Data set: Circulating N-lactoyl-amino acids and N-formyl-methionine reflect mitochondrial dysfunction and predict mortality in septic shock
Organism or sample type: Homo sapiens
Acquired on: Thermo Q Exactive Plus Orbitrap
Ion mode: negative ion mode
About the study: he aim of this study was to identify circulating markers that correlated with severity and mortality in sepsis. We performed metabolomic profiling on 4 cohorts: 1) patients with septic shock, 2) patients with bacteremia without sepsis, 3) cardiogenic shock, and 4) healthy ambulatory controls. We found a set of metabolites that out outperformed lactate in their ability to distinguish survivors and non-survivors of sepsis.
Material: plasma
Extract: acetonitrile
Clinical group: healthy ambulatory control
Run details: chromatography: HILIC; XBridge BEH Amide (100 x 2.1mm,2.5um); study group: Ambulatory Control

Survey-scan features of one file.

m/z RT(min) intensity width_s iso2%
191.029 9.30 1.0e5 83 -
351.869 9.35 2.8e4 80 -
504.012 9.39 2.8e4 65 -
196.895 9.39 2.7e4 59 -
132.057 9.41 2.3e4 20 -
91.030 9.47 2.3e5 41 -
276.950 9.47 4.0e4 228 -
314.906 9.56 3.4e4 243 -
172.965 9.67 2.6e4 52 -
122.025 9.82 6.3e4 204 -
198.984 9.86 3.2e4 263 -
298.932 9.93 1.1e5 260 -
328.984 9.93 7.2e4 220 -
294.906 9.93 2.5e4 201 -
302.948 9.95 3.8e4 182 -
204.913 9.95 3.1e4 94 -
191.012 10.06 4.3e4 54 -
91.030 10.08 2.0e5 20 -
172.950 10.12 2.9e4 72 -
344.959 10.16 3.8e4 205 -
278.987 10.23 2.9e4 219 -
340.924 10.29 3.5e4 129 -
260.976 10.32 2.3e5 272 -
282.958 10.32 1.8e5 254 -
410.988 10.32 2.7e4 151 -
172.966 10.45 2.7e4 59 -
439.033 10.53 2.4e4 169 -
91.030 10.56 1.8e5 25 -
247.990 10.56 4.9e4 180 -
122.025 10.69 5.3e4 51 -
305.023 10.73 8.6e4 327 -
91.030 10.84 1.7e5 26 -
360.990 10.97 2.3e4 172 -
191.011 11.01 3.3e4 24 -
364.961 11.04 8.9e4 203 -
320.914 11.04 2.8e4 228 -
172.950 11.10 2.9e4 28 -
342.979 11.10 2.3e4 258 -
122.025 11.12 5.5e4 34 -
223.020 11.19 1.8e5 381 -
345.015 11.19 5.3e4 203 -
446.964 11.21 3.1e4 184 -
196.910 11.21 2.4e4 120 -
256.950 11.23 6.3e4 234 -
91.030 11.25 1.6e5 16 -
380.935 11.30 5.5e4 248 -
278.932 11.30 5.5e4 242 -
194.947 11.32 9.5e4 306 -
178.973 11.36 5.9e5 278 -
387.027 11.36 3.5e4 224 -
216.929 11.38 1.2e5 278 -
350.861 11.38 4.8e4 121 24
360.935 11.38 4.0e4 198 -
191.011 11.43 4.0e4 123 -
254.914 11.43 3.1e4 213 -
174.947 11.45 4.3e5 276 -
175.947 11.47 2.6e4 211 -
116.983 11.49 2.3e4 133 -
91.030 11.54 1.5e5 16 -
273.883 11.56 5.8e4 121 -
106.059 11.56 4.0e4 466 -
198.918 11.56 3.3e4 267 -
336.888 11.56 3.2e4 89 -
276.895 11.56 3.0e4 214 -
252.924 11.62 1.3e5 230 -
234.914 11.62 7.7e4 144 -
272.883 11.71 2.6e5 137 -
176.936 11.71 4.1e4 301 -
312.891 11.71 3.6e4 120 -
103.040 11.78 3.1e5 370 -
77.016 11.78 4.0e4 395 -
191.013 11.82 3.7e4 98 -
122.025 11.84 5.4e4 28 -
246.950 11.89 5.7e4 223 -
172.951 11.93 2.9e4 58 -
91.030 12.26 1.3e5 12 -
172.951 12.28 2.8e4 49 -
330.902 12.35 3.2e4 123 -
172.951 12.48 3.0e4 30 -
91.030 12.63 1.2e5 34 -
165.019 12.92 1.6e5 87 -
91.030 13.09 1.1e5 12 -
172.950 13.32 3.9e4 57 -
173.958 13.36 5.3e5 241 -
91.030 13.38 1.2e5 11 -
91.030 13.47 1.2e5 5 -
172.951 13.49 4.3e4 21 -
351.869 13.56 3.6e4 124 -
255.881 13.76 5.4e4 145 -
274.891 13.82 2.8e4 83 -
91.030 13.84 1.3e5 9 -
294.943 13.95 3.4e4 131 -
91.030 13.98 1.2e5 8 -
172.950 13.98 4.9e4 41 -
130.061 14.09 4.0e4 265 -
293.176 14.11 4.1e5 9 -
467.141 14.11 6.2e4 11 -
214.969 14.11 4.0e4 130 -
236.106 14.11 2.5e4 9 -
91.030 14.13 2.1e5 9 -
